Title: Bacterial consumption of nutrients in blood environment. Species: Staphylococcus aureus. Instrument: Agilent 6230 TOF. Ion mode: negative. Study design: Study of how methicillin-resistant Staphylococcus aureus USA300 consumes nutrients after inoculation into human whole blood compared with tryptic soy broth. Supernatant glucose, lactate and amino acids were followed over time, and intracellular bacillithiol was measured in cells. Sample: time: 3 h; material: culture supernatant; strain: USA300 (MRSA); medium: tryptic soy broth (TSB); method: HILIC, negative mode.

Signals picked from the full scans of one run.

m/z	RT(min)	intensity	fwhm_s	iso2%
448.215	3.82	8.3e3	9	-
232.939	3.82	6.9e3	13	-
240.089	3.82	6.8e3	9	-
649.204	3.82	6.8e3	18	-
643.212	3.84	2.5e4	19	-
367.173	3.84	1.1e4	6	-
339.124	3.84	1.1e4	9	-
154.971	3.84	9.7e3	67	-
235.041	3.84	8.0e3	21	-
473.243	3.84	7.3e3	7	-
779.329	3.84	6.8e3	16	-
225.009	3.85	4.6e4	15	-
342.165	3.85	4.1e4	20	-
581.210	3.85	4.1e4	22	-
420.131	3.85	2.5e4	26	-
817.444	3.85	2.2e4	16	-
419.134	3.85	1.9e4	12	-
591.244	3.85	1.6e4	24	-
723.366	3.85	1.5e4	22	-
327.120	3.85	1.3e4	28	-
470.193	3.85	1.3e4	40	-
357.111	3.85	1.1e4	12	-
164.956	3.85	1.1e4	48	-
451.210	3.85	1.1e4	11	-
701.167	3.85	1.1e4	19	-
303.152	3.85	1.0e4	13	-
432.173	3.85	9.6e3	6	-
375.189	3.85	9.4e3	29	-
128.034	3.85	8.6e3	67	-
477.238	3.85	8.6e3	7	-
508.235	3.85	8.6e3	24	-
659.226	3.85	7.5e3	19	-
155.864	3.85	7.2e3	18	-
641.165	3.85	6.9e3	17	-
626.270	3.85	6.3e3	13	-
759.126	3.85	6.2e3	13	-
653.299	3.85	6.0e3	18	-
415.215	3.87	3.0e4	22	-
354.122	3.87	9.1e3	11	-
252.031	3.87	8.8e3	8	-
466.159	3.87	7.8e3	18	-
498.314	3.87	6.8e3	17	-
228.983	3.89	4.8e4	615	-
540.259	3.89	1.3e4	9	-
175.981	3.89	1.2e4	66	-
182.031	3.89	8.5e3	37	-
1021.622	3.89	8.2e3	6	-
413.179	3.89	8.2e3	12	-
157.009	3.89	8.2e3	39	-
535.225	3.89	8.0e3	22	-
303.027	3.89	7.4e3	8	-
325.116	3.90	2.6e4	28	-
189.033	3.90	2.3e4	15	-
599.526	3.90	2.1e4	50	-
269.039	3.90	1.9e4	11	-
533.216	3.90	1.8e4	20	-
155.011	3.90	1.7e4	54	-
154.927	3.90	1.5e4	35	-
409.201	3.90	1.4e4	14	-
652.295	3.90	1.4e4	19	-
324.116	3.90	1.2e4	4	-
383.148	3.90	1.1e4	22	-
332.063	3.90	1.1e4	12	-
559.293	3.90	1.0e4	6	-
236.090	3.90	1.0e4	29	-
639.170	3.90	9.1e3	18	-
411.111	3.90	8.0e3	13	-
491.241	3.90	7.5e3	10	-
335.152	3.90	7.0e3	14	-
584.228	3.90	6.3e3	14	-
507.241	3.92	2.4e4	47	-
419.125	3.92	1.9e4	8	-
583.210	3.92	1.9e4	24	-
298.080	3.92	1.3e4	9	-
239.060	3.92	1.3e4	8	-
421.170	3.92	1.3e4	4	-
487.214	3.92	9.7e3	29	-
535.217	3.92	8.3e3	21	-
460.172	3.92	6.8e3	13	-
248.043	3.92	6.2e3	9	-
119.035	3.94	3.6e4	80	-
417.114	3.94	3.0e4	9	-
445.189	3.94	1.5e4	19	-
102.956	3.95	2.2e4	67	-
464.156	3.95	2.0e4	15	-
309.110	3.95	1.8e4	8	-
458.182	3.95	1.0e4	12	-
361.151	3.95	9.9e3	15	-
473.240	3.95	9.0e3	6	-
418.145	3.95	7.9e3	6	-
562.286	3.95	7.6e3	18	-
476.243	3.95	7.4e3	6	-
517.228	3.95	5.9e3	21	-
471.273	3.97	2.3e4	18	-
1037.984	3.97	6.3e3	9	-
322.135	3.99	2.3e4	13	-
456.182	3.99	1.6e4	8	-
420.193	3.99	1.2e4	32	-
598.515	3.99	1.2e4	50	-
94.924	3.99	1.1e4	39	-
288.064	3.99	7.6e3	4	-
483.190	3.99	7.3e3	8	-
92.927	4.00	1.7e4	37	-
497.297	4.00	1.5e4	69	-
419.198	4.00	1.4e4	18	-
422.130	4.00	1.3e4	16	-
422.188	4.00	1.3e4	16	-
452.143	4.00	1.2e4	10	-
457.233	4.00	1.1e4	11	-
468.207	4.00	1.1e4	20	-
587.269	4.00	1.0e4	16	-
510.245	4.00	7.1e3	11	-
440.167	4.00	6.5e3	7	-
557.252	4.00	6.0e3	4	-
349.161	4.02	4.6e4	14	-
495.299	4.02	2.9e4	68	-
334.153	4.02	2.6e4	34	-
307.103	4.02	1.7e4	12	-
247.104	4.02	1.7e4	16	-
449.136	4.02	1.1e4	8	-
451.134	4.02	9.8e3	7	-
459.216	4.02	8.0e3	5	-
273.082	4.02	7.7e3	6	-
510.241	4.02	6.3e3	11	-
588.313	4.02	6.1e3	11	-
387.130	4.04	4.0e4	10	-
289.135	4.04	2.3e4	18	-
386.149	4.04	2.2e4	40	-
165.021	4.04	1.7e4	60	-
146.962	4.04	9.3e3	38	-
314.206	4.04	8.4e3	16	-
493.246	4.04	8.0e3	12	-
694.271	4.04	7.9e3	59	-
503.240	4.04	6.0e3	6	-
331.154	4.05	1.5e4	13	-
521.193	4.05	1.1e4	8	-
724.374	4.05	7.9e3	23	-
232.942	4.05	7.8e3	22	-
359.088	4.05	7.3e3	12	-
486.217	4.05	7.1e3	13	-
292.149	4.07	5.1e4	45	-
499.185	4.07	3.6e4	11	-
529.248	4.07	2.0e4	52	-
501.225	4.07	1.1e4	24	-
511.131	4.07	1.1e4	18	-
478.211	4.07	8.8e3	26	-
476.160	4.07	8.7e3	15	-
104.953	4.07	7.9e3	36	-
355.090	4.10	3.4e4	9	-
471.276	4.10	2.8e4	9	-
415.206	4.10	2.2e4	7	-
287.114	4.10	2.2e4	15	-
409.207	4.10	2.2e4	19	-
421.189	4.10	1.5e4	10	-
423.182	4.10	1.0e4	35	-
502.236	4.10	7.3e3	14	-
397.027	4.10	7.1e3	7	-
399.164	4.10	7.0e3	14	-
431.174	4.10	6.8e3	12	-
388.190	4.12	2.2e4	22	-
342.163	4.12	2.1e4	7	-
241.091	4.12	2.1e4	7	-
305.083	4.12	2.0e4	15	-
511.267	4.12	1.4e4	24	-
419.198	4.12	1.4e4	15	-
773.244	4.12	1.1e4	22	-
538.223	4.12	8.9e3	23	-
522.318	4.12	6.0e3	28	-
519.227	4.12	5.9e3	14	-
206.055	4.14	4.6e4	20	-
471.194	4.14	2.4e4	9	-
573.495	4.14	1.8e4	60	-
450.142	4.14	1.7e4	32	-
496.301	4.14	1.1e4	34	-
263.098	4.14	1.0e4	4	-
269.057	4.14	9.4e3	15	-
133.012	4.14	9.2e3	48	-
290.119	4.14	7.3e3	11	-
177.064	4.14	6.7e3	30	-
504.242	4.14	6.7e3	8	-
965.427	4.14	6.3e3	9	-
795.224	4.14	6.2e3	12	-
384.162	4.15	2.3e4	46	-
475.154	4.15	2.2e4	16	-
477.246	4.15	1.8e4	24	-
469.213	4.15	1.8e4	41	-
360.178	4.15	1.6e4	25	-
541.252	4.15	1.4e4	42	-
170.943	4.15	1.2e4	64	-
103.001	4.15	7.7e3	51	-
474.184	4.15	7.7e3	14	-
440.170	4.15	6.3e3	5	-
737.443	4.15	6.2e3	20	-
353.154	4.17	3.1e4	18	-
464.210	4.17	2.7e4	12	-
398.169	4.17	2.1e4	31	-
509.245	4.17	1.8e4	46	-
572.499	4.17	1.8e4	53	-
397.169	4.17	1.4e4	56	-
413.191	4.17	1.4e4	18	-
